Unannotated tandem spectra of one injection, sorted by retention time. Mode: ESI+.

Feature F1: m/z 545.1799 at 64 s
195.0358 ... 100 / 489.1181 ... 29 / 116.9688 ... 12 / 538.9994 ... 7 / 184.0717 ... 4

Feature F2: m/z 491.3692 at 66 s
491.3629 ... 100 / 195.0359 ... 21 / 432.2336 ... 20 / 473.3633 ... 18 / 431.3891 ... 10 / 455.3632 ... 10 / 431.1708 ... 6 / 473.3003 ... 5 / 413.3452 ... 5 / 413.0527 ... 5 / 105.1075 ... 4 / 473.3878 ... 4 / 152.9867 ... 3 / 455.3432 ... 1

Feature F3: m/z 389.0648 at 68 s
195.0354 ... 100 / 116.9681 ... 37 / 371.0543 ... 20 / 389.0637 ... 6

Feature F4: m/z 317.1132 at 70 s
256.9635 ... 100 / 317.1113 ... 54 / 216.9572 ... 15 / 274.9797 ... 6

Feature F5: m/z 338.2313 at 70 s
60.0834 ... 100 / 59.0662 ... 77 / 320.2667 ... 58 / 278.2160 ... 36 / 254.1797 ... 17 / 60.0598 ... 17 / 127.1630 ... 12

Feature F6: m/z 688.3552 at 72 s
494.3247 ... 100 / 688.3553 ... 15 / 184.0726 ... 11 / 585.1955 ... 10 / 104.1104 ... 6

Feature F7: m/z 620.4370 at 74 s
620.4309 ... 100 / 575.2304 ... 57 / 426.3565 ... 20 / 585.3240 ... 18 / 560.2970 ... 13 / 558.2911 ... 13 / 531.2341 ... 13 / 104.1065 ... 9 / 105.1082 ... 8 / 574.2327 ... 5

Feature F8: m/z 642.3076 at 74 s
642.3048 ... 100 / 582.2832 ... 28 / 624.3047 ... 10 / 526.2578 ... 10 / 343.1956 ... 10 / 479.1853 ... 8 / 523.2156 ... 6 / 584.2608 ... 5 / 104.1083 ... 3 / 463.1946 ... 3 / 583.1418 ... 2 / 582.3348 ... 2 / 296.0693 ... 1

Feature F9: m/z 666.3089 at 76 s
666.3065 ... 100 / 606.2842 ... 53 / 367.1888 ... 19 / 550.2607 ... 15 / 503.1881 ... 9 / 547.2110 ... 9 / 104.1056 ... 4 / 296.0611 ... 3 / 162.9460 ... 2

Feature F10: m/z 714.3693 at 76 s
520.3375 ... 100 / 714.3637 ... 15 / 184.0726 ... 12 / 502.3275 ... 5

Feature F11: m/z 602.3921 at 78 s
544.3387 ... 100 / 184.0734 ... 11 / 602.3897 ... 6 / 526.3270 ... 5

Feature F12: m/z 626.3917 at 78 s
568.3398 ... 100 / 184.0728 ... 17 / 550.3342 ... 10 / 626.3857 ... 7 / 566.3226 ... 5 / 104.1082 ... 5

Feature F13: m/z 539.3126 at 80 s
539.3152 ... 100 / 184.0735 ... 43 / 502.3331 ... 20 / 455.1872 ... 15 / 509.7775 ... 11 / 337.2717 ... 11 / 104.1082 ... 10 / 125.0023 ... 9 / 319.1945 ... 8 / 240.1031 ... 7 / 443.2528 ... 5 / 502.3128 ... 5 / 166.0636 ... 5 / 499.2092 ... 5

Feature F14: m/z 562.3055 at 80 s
562.3085 ... 100 / 396.1023 ... 36 / 452.1719 ... 27 / 451.1656 ... 17 / 203.0095 ... 11 / 395.1036 ... 10 / 385.1710 ... 10 / 184.0741 ... 9 / 506.2638 ... 4 / 503.2215 ... 4 / 451.2065 ... 4 / 104.1137 ... 3

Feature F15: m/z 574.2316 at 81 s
574.2313 ... 100 / 368.0639 ... 26 / 204.0422 ... 16 / 176.0114 ... 14 / 135.0194 ... 5 / 274.0858 ... 4 / 304.0921 ... 4 / 83.0511 ... 3 / 353.1827 ... 2 / 322.1002 ... 2 / 267.1147 ... 1 / 366.9099 ... 1 / 290.0764 ... 1 / 147.0774 ... 1

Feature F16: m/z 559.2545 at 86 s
542.2062 ... 100 / 486.1433 ... 19 / 223.0525 ... 7 / 430.0816 ... 6 / 297.1245 ... 5 / 279.1146 ... 4 / 335.1763 ... 4

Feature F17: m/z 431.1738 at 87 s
431.1742 ... 100 / 237.0828 ... 60 / 195.0359 ... 38 / 375.1125 ... 17 / 116.9680 ... 15 / 223.0522 ... 12 / 319.0492 ... 6 / 335.1742 ... 6 / 279.1137 ... 5 / 271.2043 ... 5 / 243.0178 ... 3 / 205.0371 ... 3 / 134.9786 ... 2 / 215.1432 ... 2

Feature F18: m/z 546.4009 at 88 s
184.0730 ... 100 / 546.3979 ... 43 / 529.3731 ... 19 / 528.3463 ... 10 / 403.2336 ... 5

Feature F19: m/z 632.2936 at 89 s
572.2536 ... 100 / 59.0642 ... 70 / 184.0719 ... 59 / 572.2801 ... 53 / 574.2335 ... 38 / 59.0713 ... 38 / 614.1960 ... 31 / 591.1442 ... 31 / 602.2238 ... 23 / 104.1117 ... 19 / 196.0378 ... 18 / 519.0692 ... 14 / 313.2812 ... 11 / 550.2726 ... 7

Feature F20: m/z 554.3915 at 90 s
496.3387 ... 100 / 184.0725 ... 55 / 554.3945 ... 12 / 478.3266 ... 5

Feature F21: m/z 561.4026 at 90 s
544.2105 ... 100 / 488.1523 ... 29 / 501.1493 ... 11 / 543.4069 ... 6 / 431.0793 ... 5 / 543.3378 ... 5 / 501.2598 ... 5 / 355.1902 ... 5 / 195.0291 ... 5 / 431.3242 ... 5

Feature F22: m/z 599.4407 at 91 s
599.4382 ... 100 / 104.1086 ... 19 / 184.0727 ... 16 / 515.3075 ... 5 / 597.5687 ... 3 / 569.3177 ... 3 / 195.0336 ... 2 / 539.0782 ... 2 / 313.2726 ... 2 / 581.3467 ... 2 / 195.0420 ... 2 / 581.2557 ... 2 / 568.3454 ... 1 / 539.2846 ... 1

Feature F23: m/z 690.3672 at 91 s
496.3386 ... 100 / 184.0732 ... 34 / 690.3683 ... 19 / 478.3314 ... 4

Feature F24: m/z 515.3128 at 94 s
515.3136 ... 100 / 478.3287 ... 16 / 104.1083 ... 13 / 485.7778 ... 7 / 431.1872 ... 6 / 313.2758 ... 4 / 478.2582 ... 3 / 316.9501 ... 3 / 162.9460 ... 2 / 240.0998 ... 2 / 475.2104 ... 2 / 419.1878 ... 1 / 419.2577 ... 1 / 184.0746 ... 1

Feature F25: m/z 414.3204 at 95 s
271.1517 ... 100 / 397.2953 ... 90 / 414.3186 ... 56 / 165.0916 ... 28 / 361.3039 ... 20 / 121.0649 ... 18 / 183.0996 ... 11 / 291.2271 ... 9 / 89.0618 ... 8 / 247.2046 ... 8 / 71.0915 ... 6 / 397.3197 ... 5 / 133.0917 ... 4

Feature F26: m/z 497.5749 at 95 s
184.0737 ... 100 / 479.3320 ... 52 / 185.0765 ... 38 / 104.1089 ... 26 / 125.0003 ... 9 / 105.1119 ... 9 / 314.2768 ... 8 / 495.7686 ... 8 / 86.0989 ... 6

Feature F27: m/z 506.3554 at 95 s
184.0742 ... 100 / 506.3629 ... 68 / 185.0781 ... 44 / 506.3489 ... 31 / 125.0002 ... 31 / 166.0622 ... 10 / 104.1077 ... 9 / 314.2861 ... 7 / 314.2669 ... 6 / 479.3299 ... 6 / 405.1882 ... 5 / 126.0048 ... 5 / 125.0097 ... 5

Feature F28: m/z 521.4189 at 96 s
521.4175 ... 100 / 184.0735 ... 82 / 462.2542 ... 48 / 185.0806 ... 32 / 503.4060 ... 32 / 104.1075 ... 19 / 485.3943 ... 15 / 125.0005 ... 14 / 503.3314 ... 13 / 461.2538 ... 9 / 461.1791 ... 9 / 503.3685 ... 8 / 258.1095 ... 8 / 405.1214 ... 7

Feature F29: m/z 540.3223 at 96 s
540.3221 ... 100 / 437.1970 ... 17 / 104.1087 ... 14 / 478.3289 ... 13 / 528.3406 ... 12 / 522.4265 ... 10 / 481.2075 ... 10 / 510.8120 ... 7 / 504.4293 ... 5 / 510.7840 ... 4 / 528.2643 ... 4 / 523.3833 ... 4 / 481.2342 ... 4 / 345.2694 ... 3

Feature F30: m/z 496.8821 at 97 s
184.0736 ... 100 / 478.3279 ... 42 / 104.1088 ... 23 / 125.0008 ... 11 / 86.0989 ... 7 / 313.2747 ... 7

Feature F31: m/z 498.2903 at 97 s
184.0738 ... 100 / 480.3344 ... 54 / 185.0768 ... 44 / 186.0779 ... 35 / 104.1086 ... 24 / 105.1117 ... 11 / 125.0009 ... 7 / 479.3315 ... 6 / 496.7716 ... 5 / 86.0983 ... 5 / 315.2807 ... 4

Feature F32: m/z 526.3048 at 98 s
526.3036 ... 100 / 184.0723 ... 43 / 104.1051 ... 22 / 262.0829 ... 17 / 203.0092 ... 16 / 485.2903 ... 15 / 282.9000 ... 8 / 60.0853 ... 7 / 184.0871 ... 6

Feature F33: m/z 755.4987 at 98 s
755.4949 ... 100 / 496.3397 ... 19 / 497.3397 ... 10 / 518.3228 ... 9 / 519.3151 ... 8 / 184.0748 ... 8 / 518.3096 ... 8 / 104.1086 ... 6 / 459.2449 ... 6 / 478.3178 ... 4 / 519.3384 ... 4 / 507.8386 ... 2 / 501.1660 ... 2 / 478.3339 ... 2

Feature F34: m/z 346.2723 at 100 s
346.2757 ... 100 / 302.0309 ... 16 / 172.9875 ... 10 / 328.0021 ... 10 / 214.0520 ... 10 / 171.0090 ... 10 / 115.1260 ... 6 / 240.0304 ... 6 / 161.1006 ... 6 / 286.0082 ... 6 / 258.0278 ... 5 / 198.0175 ... 5 / 98.9927 ... 3 / 284.0250 ... 3

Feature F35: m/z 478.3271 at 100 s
478.3289 ... 100 / 436.1718 ... 10 / 229.0025 ... 6 / 419.2562 ... 4 / 461.1761 ... 3 / 183.0434 ... 2 / 165.0317 ... 2 / 380.1086 ... 2 / 86.0995 ... 2 / 230.0036 ... 2 / 163.0161 ... 2 / 125.0013 ... 2 / 450.1968 ... 2 / 435.1736 ... 2

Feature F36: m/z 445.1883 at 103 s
445.1907 ... 100 / 389.1279 ... 46 / 223.0520 ... 25 / 335.1767 ... 23 / 333.0586 ... 15 / 427.0117 ... 10 / 279.1315 ... 6 / 413.7358 ... 5 / 342.9290 ... 4 / 279.1167 ... 4 / 368.0086 ... 3 / 159.0804 ... 3 / 215.1454 ... 2

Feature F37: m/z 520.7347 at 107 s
184.0702 ... 100 / 502.3249 ... 32 / 466.3631 ... 31 / 104.1044 ... 18 / 502.4103 ... 16 / 124.9972 ... 16 / 166.0888 ... 9

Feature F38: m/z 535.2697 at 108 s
184.0734 ... 100 / 535.2777 ... 44 / 125.0005 ... 27 / 59.0643 ... 24 / 339.2861 ... 15 / 475.2091 ... 14 / 504.3345 ... 10 / 476.2175 ... 10 / 104.1099 ... 7 / 59.0756 ... 5 / 166.0648 ... 4

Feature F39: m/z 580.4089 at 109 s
522.3550 ... 100 / 184.0731 ... 14 / 580.4079 ... 11 / 504.3456 ... 6

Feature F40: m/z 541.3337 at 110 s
541.3296 ... 100 / 504.3477 ... 14 / 104.1091 ... 13 / 457.2010 ... 8 / 511.7917 ... 4 / 184.0747 ... 4 / 504.2745 ... 4 / 321.2059 ... 3 / 219.1759 ... 3 / 523.4394 ... 3 / 445.2089 ... 2 / 339.2895 ... 2 / 309.2837 ... 2 / 240.0971 ... 1

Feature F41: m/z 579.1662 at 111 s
579.1694 ... 100 / 549.1591 ... 21 / 279.1163 ... 9 / 117.0112 ... 7 / 523.1115 ... 7 / 335.1834 ... 5 / 433.1461 ... 5 / 59.0632 ... 3 / 465.1773 ... 3 / 223.0521 ... 2 / 271.2034 ... 2 / 147.0235 ... 2 / 59.0695 ... 2 / 309.0294 ... 2

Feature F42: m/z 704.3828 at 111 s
510.3534 ... 100 / 184.0737 ... 31 / 704.3737 ... 17 / 492.3410 ... 6

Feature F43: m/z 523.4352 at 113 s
184.0733 ... 100 / 505.3473 ... 49 / 185.0766 ... 27 / 104.1079 ... 25 / 105.1105 ... 7 / 124.9997 ... 6 / 86.0981 ... 5 / 521.7034 ... 4 / 340.2914 ... 4

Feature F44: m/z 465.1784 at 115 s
465.1777 ... 100 / 259.0135 ... 78 / 213.0583 ... 49 / 433.1468 ... 24 / 117.0098 ... 19 / 113.0057 ... 17 / 165.0339 ... 14 / 331.1277 ... 11 / 129.0087 ... 7 / 83.0503 ... 5 / 175.0155 ... 5 / 195.0396 ... 4

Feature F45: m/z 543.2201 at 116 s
487.1633 ... 100 / 543.2261 ... 19 / 280.9929 ... 11

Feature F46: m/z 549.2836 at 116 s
549.2847 ... 100 / 59.0643 ... 21 / 184.0744 ... 5 / 490.2403 ... 4 / 435.1658 ... 4 / 547.5659 ... 3 / 104.1075 ... 2 / 491.2427 ... 2 / 531.3605 ... 2 / 229.0011 ... 1

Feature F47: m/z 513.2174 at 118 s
457.1526 ... 100 / 513.2222 ... 73 / 232.9811 ... 16 / 319.1949 ... 11

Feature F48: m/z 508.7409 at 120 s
104.1074 ... 100 / 184.0693 ... 35 / 184.0836 ... 23 / 166.0570 ... 11

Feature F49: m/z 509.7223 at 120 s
184.0739 ... 100 / 492.3503 ... 49 / 104.1048 ... 9 / 104.1203 ... 8 / 492.3287 ... 7 / 327.2917 ... 6

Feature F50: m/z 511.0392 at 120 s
184.0739 ... 100 / 492.3434 ... 42 / 104.1086 ... 21 / 125.0001 ... 8 / 327.2897 ... 8 / 166.0642 ... 7 / 493.3553 ... 7 / 493.3372 ... 6 / 508.7574 ... 5 / 86.0980 ... 4

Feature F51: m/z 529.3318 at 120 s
529.3318 ... 100 / 492.3460 ... 17 / 104.1092 ... 16 / 499.7944 ... 6 / 445.2015 ... 6 / 327.2912 ... 5 / 492.2697 ... 4 / 433.0212 ... 3 / 184.0748 ... 2 / 163.0171 ... 2 / 469.1711 ... 2 / 433.2078 ... 2 / 376.0426 ... 2 / 316.9487 ... 2

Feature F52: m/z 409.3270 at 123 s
409.3310 ... 100 / 195.0366 ... 20 / 151.0751 ... 18 / 165.0922 ... 17 / 177.0894 ... 13 / 391.3226 ... 12 / 308.1986 ... 11 / 293.2100 ... 10 / 307.2298 ... 10 / 279.1968 ... 9 / 163.0757 ... 9 / 265.1803 ... 8 / 191.1053 ... 8 / 233.1556 ... 7

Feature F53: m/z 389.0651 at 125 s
195.0362 ... 100 / 116.9687 ... 36 / 371.0551 ... 15 / 134.9790 ... 5 / 389.0660 ... 4

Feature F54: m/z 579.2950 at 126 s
579.2959 ... 100 / 465.1711 ... 15 / 59.0640 ... 15 / 355.2203 ... 10 / 561.4184 ... 4 / 519.2113 ... 4 / 256.9951 ... 3 / 435.1779 ... 1 / 414.9897 ... 1

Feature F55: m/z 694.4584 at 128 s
694.4688 ... 100 / 579.5338 ... 42 / 184.0732 ... 22 / 677.5345 ... 2 / 500.1860 ... 2

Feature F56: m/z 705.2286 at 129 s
705.2275 ... 100 / 511.1993 ... 75 / 217.0177 ... 47 / 455.1369 ... 18

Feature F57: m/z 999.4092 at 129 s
999.4103 ... 100 / 511.1986 ... 85 / 455.1376 ... 12

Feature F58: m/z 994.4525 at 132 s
489.2155 ... 100 / 994.4510 ... 53 / 433.1517 ... 38 / 506.2381 ... 32 / 377.0918 ... 23 / 921.3690 ... 7 / 831.3582 ... 6 / 506.2726 ... 6

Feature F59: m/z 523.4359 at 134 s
523.4327 ... 100 / 505.4237 ... 64 / 463.1690 ... 39 / 184.0732 ... 37 / 505.3571 ... 19 / 295.1940 ... 15 / 426.9998 ... 13 / 469.4012 ... 12 / 487.4054 ... 12 / 482.1698 ... 11 / 445.1613 ... 11 / 463.3197 ... 11 / 206.9306 ... 10 / 451.3958 ... 9

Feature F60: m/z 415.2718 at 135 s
295.1950 ... 100 / 355.2137 ... 19 / 313.2041 ... 10 / 355.2547 ... 10 / 301.1443 ... 7 / 303.0847 ... 5

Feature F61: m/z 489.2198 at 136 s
489.2189 ... 100 / 232.9826 ... 51 / 148.8906 ... 15 / 294.9914 ... 14 / 433.1568 ... 13 / 295.1957 ... 10 / 377.0923 ... 9 / 429.0135 ... 6 / 146.8708 ... 5 / 387.1318 ... 4 / 321.0222 ... 3 / 250.9901 ... 2

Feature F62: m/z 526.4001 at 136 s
184.0722 ... 100 / 185.0751 ... 26 / 186.0783 ... 25 / 508.3658 ... 19 / 124.9987 ... 8 / 485.2903 ... 6 / 185.0896 ... 6 / 466.1984 ... 5

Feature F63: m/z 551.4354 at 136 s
295.1932 ... 100 / 551.4320 ... 63 / 491.2285 ... 49 / 431.1046 ... 7 / 313.1978 ... 6 / 533.3848 ... 6

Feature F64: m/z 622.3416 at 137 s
622.3423 ... 100 / 428.0130 ... 21 / 506.2904 ... 16 / 604.0414 ... 12 / 325.9072 ... 10 / 459.2129 ... 9 / 104.1075 ... 7 / 562.3268 ... 4 / 184.0755 ... 3 / 427.0100 ... 3 / 232.9892 ... 2 / 146.8726 ... 1 / 503.2467 ... 1 / 445.0133 ... 1

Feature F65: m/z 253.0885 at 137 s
195.0362 ... 100 / 116.9685 ... 76 / 59.0638 ... 46 / 253.0887 ... 10 / 134.9784 ... 6

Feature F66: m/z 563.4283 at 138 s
563.4263 ... 100 / 339.2506 ... 20 / 504.2495 ... 8 / 283.1870 ... 5 / 503.2036 ... 5 / 247.1799 ... 4 / 104.1087 ... 1 / 283.1967 ... 1

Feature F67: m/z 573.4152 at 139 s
573.4160 ... 100 / 453.1845 ... 20 / 195.0366 ... 15 / 555.4520 ... 9 / 513.3208 ... 5 / 555.3250 ... 3 / 513.1849 ... 3 / 116.9736 ... 2 / 514.2928 ... 2 / 146.9773 ... 1

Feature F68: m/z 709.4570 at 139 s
649.4067 ... 100 / 651.4458 ... 7 / 453.1837 ... 5

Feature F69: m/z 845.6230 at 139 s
845.6198 ... 100 / 651.4484 ... 18 / 785.4111 ... 10 / 827.5195 ... 3 / 184.0741 ... 3 / 546.3613 ... 3 / 547.3608 ... 1 / 487.2740 ... 1

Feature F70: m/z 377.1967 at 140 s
295.1942 ... 100 / 313.2056 ... 13 / 377.1997 ... 11 / 256.9657 ... 10 / 336.2250 ... 6

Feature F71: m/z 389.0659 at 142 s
195.0362 ... 100 / 116.9687 ... 36 / 371.0553 ... 18 / 389.0642 ... 4 / 134.9784 ... 4

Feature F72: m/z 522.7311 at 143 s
184.0731 ... 100 / 504.3487 ... 36 / 486.4097 ... 27 / 504.3978 ... 18 / 468.3849 ... 17 / 506.3655 ... 14 / 504.4215 ... 14 / 124.9991 ... 9

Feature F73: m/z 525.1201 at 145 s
184.0731 ... 100 / 506.3616 ... 52 / 104.1082 ... 23 / 507.3657 ... 21 / 125.0002 ... 10 / 341.3038 ... 9 / 522.7204 ... 9 / 185.0772 ... 7 / 86.0984 ... 6

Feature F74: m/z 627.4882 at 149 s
104.1083 ... 100 / 586.3753 ... 12 / 219.1728 ... 6 / 567.3154 ... 6 / 543.3417 ... 4 / 238.9995 ... 4

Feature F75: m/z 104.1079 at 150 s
104.1081 ... 100 / 60.0856 ... 34 / 58.0676 ... 22 / 58.0778 ... 4 / 59.0740 ... 2

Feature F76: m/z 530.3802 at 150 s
530.3793 ... 100 / 471.3044 ... 56 / 104.1103 ... 11 / 161.0217 ... 6 / 427.2813 ... 6 / 489.1871 ... 5 / 321.2141 ... 5 / 470.1311 ... 4 / 489.3275 ... 3

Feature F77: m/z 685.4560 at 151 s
625.4479 ... 100 / 685.4553 ... 62 / 491.3629 ... 6 / 625.4901 ... 5 / 570.4004 ... 5

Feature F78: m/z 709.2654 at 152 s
427.0110 ... 100 / 709.2659 ... 96 / 324.9060 ... 10 / 445.0220 ... 7

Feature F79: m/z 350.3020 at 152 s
309.2090 ... 100 / 327.2232 ... 58 / 55.0584 ... 5

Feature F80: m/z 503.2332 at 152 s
503.2263 ... 100 / 377.1042 ... 53 / 433.1589 ... 43 / 377.0876 ... 39 / 147.0195 ... 35 / 321.0450 ... 31 / 321.0283 ... 30 / 195.0451 ... 21 / 447.1711 ... 16 / 165.0280 ... 9 / 232.9855 ... 7 / 175.0238 ... 3

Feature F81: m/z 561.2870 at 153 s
520.2707 ... 100 / 59.0628 ... 54 / 59.0700 ... 25 / 459.2193 ... 18 / 501.2716 ... 12 / 459.2368 ... 12

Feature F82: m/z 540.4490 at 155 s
480.2072 ... 100 / 523.4260 ... 50 / 487.3733 ... 32 / 522.4161 ... 8 / 195.0391 ... 5 / 177.1202 ... 5

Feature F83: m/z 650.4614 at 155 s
184.0729 ... 100 / 581.2440 ... 80 / 525.1758 ... 73 / 337.0254 ... 38 / 393.0900 ... 33 / 469.1207 ... 12 / 239.0457 ... 10 / 125.0003 ... 5

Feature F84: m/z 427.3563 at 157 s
165.0913 ... 100 / 205.1289 ... 61 / 409.3435 ... 57 / 149.0949 ... 13 / 232.9910 ... 11

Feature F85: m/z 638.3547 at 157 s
582.2466 ... 100 / 526.1841 ... 28 / 581.2426 ... 17 / 525.1800 ... 11 / 337.0239 ... 8 / 393.0866 ... 7 / 394.0900 ... 6 / 470.1206 ... 5 / 338.0271 ... 5

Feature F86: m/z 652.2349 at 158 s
582.2426 ... 100 / 526.1837 ... 74 / 337.0246 ... 39 / 525.1780 ... 38 / 394.0899 ... 35 / 393.0849 ... 35 / 338.0293 ... 27 / 470.1227 ... 25 / 581.2314 ... 15 / 469.1076 ... 13 / 239.0450 ... 10 / 581.2474 ... 7 / 260.9911 ... 6 / 147.1175 ... 6

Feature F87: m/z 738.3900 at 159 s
738.3904 ... 100 / 637.3032 ... 73 / 581.2451 ... 29 / 102.0929 ... 11 / 525.1800 ... 6 / 102.1289 ... 4

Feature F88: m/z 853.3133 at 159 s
853.3139 ... 100 / 659.2869 ... 58 / 217.0180 ... 34

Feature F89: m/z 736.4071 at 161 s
736.4099 ... 100 / 100.1136 ... 12 / 637.3149 ... 4 / 714.2708 ... 2 / 83.0860 ... 1 / 695.4756 ... 1

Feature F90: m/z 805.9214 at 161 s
797.4123 ... 100 / 656.2859 ... 64 / 637.3120 ... 63 / 805.9192 ... 57 / 736.2792 ... 45 / 581.2431 ... 40 / 659.2833 ... 4

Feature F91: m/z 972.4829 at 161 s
637.3062 ... 100 / 654.3311 ... 25 / 972.4821 ... 22 / 581.2421 ... 14

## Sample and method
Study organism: Homo sapiens/Rattus norvegicus
Method: QTOF positive mode
Project: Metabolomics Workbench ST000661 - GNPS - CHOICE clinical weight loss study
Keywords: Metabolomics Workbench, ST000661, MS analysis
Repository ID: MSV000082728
